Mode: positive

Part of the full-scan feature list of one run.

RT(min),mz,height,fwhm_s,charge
3.97,114.970,1.6e1,5,-
3.97,603.119,1.2e1,3,-
3.98,757.218,2.7e1,4,-
3.99,186.959,2.6e1,7,-
3.99,112.018,1.2e1,7,-
4.00,130.967,5.3e1,17,-
4.01,112.015,1.2e1,7,-
4.01,640.272,9.5e0,3,-
4.02,128.952,4.6e1,12,-
4.03,141.958,3.1e1,9,-
4.03,111.984,1.9e1,7,-
4.03,169.979,1.0e1,4,-
4.03,653.298,3.4e1,3,-
4.03,110.015,1.0e1,3,-
4.04,141.962,2.8e1,5,-
4.05,900.651,2.0e1,3,-
4.06,1746.357,5.5e1,2,1
4.06,591.607,4.7e1,3,1
4.06,667.074,2.6e1,2,-
4.06,603.104,2.0e1,4,-
4.06,901.642,1.5e1,2,-
4.07,1186.234,2.9e1,4,-
4.07,1749.385,2.8e1,3,-
4.07,584.120,2.5e1,2,-
4.07,1751.396,1.0e1,3,-
4.08,280.026,1.5e1,4,-
4.08,531.590,1.2e1,3,-
4.08,926.205,2.7e1,2,-
4.13,471.083,5.5e1,3,-
4.13,431.092,3.9e1,2,-
4.13,111.985,1.4e1,4,-
4.14,795.161,1.8e1,3,-
4.14,613.162,1.4e1,2,-
4.15,1337.345,2.4e1,2,-
4.16,1151.278,5.4e1,4,1
4.16,1182.213,4.6e1,4,-
4.16,330.546,2.5e1,5,2
4.16,620.074,1.9e1,4,-
4.16,772.183,1.7e1,4,-
4.17,1129.312,3.6e1,2,-
4.17,1184.233,2.8e1,3,-
4.17,610.262,1.5e1,6,-
4.18,589.137,2.1e1,3,-
4.19,618.556,1.3e1,5,-
4.20,664.072,2.3e1,3,-
4.22,1213.233,1.1e1,3,-
4.25,110.015,1.0e1,3,-
4.26,237.189,4.9e1,5,-
4.27,581.152,1.9e1,9,-
4.27,111.984,1.4e1,3,-
4.29,1244.249,3.2e1,3,-
4.29,529.039,3.1e1,3,-
4.29,1212.296,3.1e1,3,-
4.29,186.956,3.0e1,9,-
4.30,1211.311,4.2e1,2,-
4.30,648.570,1.2e1,3,-
4.31,130.966,4.9e1,18,-
4.32,577.156,1.9e1,3,-
4.35,611.156,3.2e1,4,-
4.35,815.215,1.6e1,4,-
4.35,612.177,1.5e1,8,-
4.35,115.965,1.1e1,12,-
4.37,186.959,2.9e1,3,-
4.37,112.955,9.8e0,10,-
4.38,427.032,1.9e1,5,-
4.39,197.080,5.5e1,3,-
4.39,566.154,3.6e1,3,1
4.39,426.027,2.3e1,2,-
4.40,128.950,3.9e1,11,-
4.40,105.033,3.8e1,3,-
4.41,593.151,2.1e1,9,-
4.41,141.958,3.1e1,9,-
4.42,791.204,4.4e1,3,-
4.42,629.178,3.5e1,4,-
4.42,1465.293,3.4e1,3,-
4.42,664.072,2.8e1,4,-
4.42,1412.361,2.2e1,2,-
4.42,1434.359,2.0e1,2,-
4.42,169.981,1.2e1,6,-
4.43,801.179,3.7e1,4,-
4.43,786.205,3.5e1,4,-
4.43,1271.309,3.4e1,2,-
4.43,665.085,2.1e1,5,-
4.43,177.055,1.5e1,7,-
4.44,1302.255,4.9e1,4,1
4.44,340.052,1.4e1,4,-
4.48,581.165,2.7e1,4,-
4.49,112.015,1.5e1,5,-
4.50,611.156,2.4e1,5,-
4.50,496.219,1.9e1,5,-
4.50,235.176,1.2e1,5,-
4.50,110.017,1.1e1,6,-
4.51,186.956,3.5e1,14,-
4.52,115.965,1.3e1,8,-
4.52,128.953,4.4e1,6,-
4.53,111.019,4.0e1,25,-
4.53,715.129,1.9e1,3,-
4.55,279.167,4.9e1,4,-
4.55,597.170,2.6e1,6,-
4.57,593.161,3.7e1,4,-
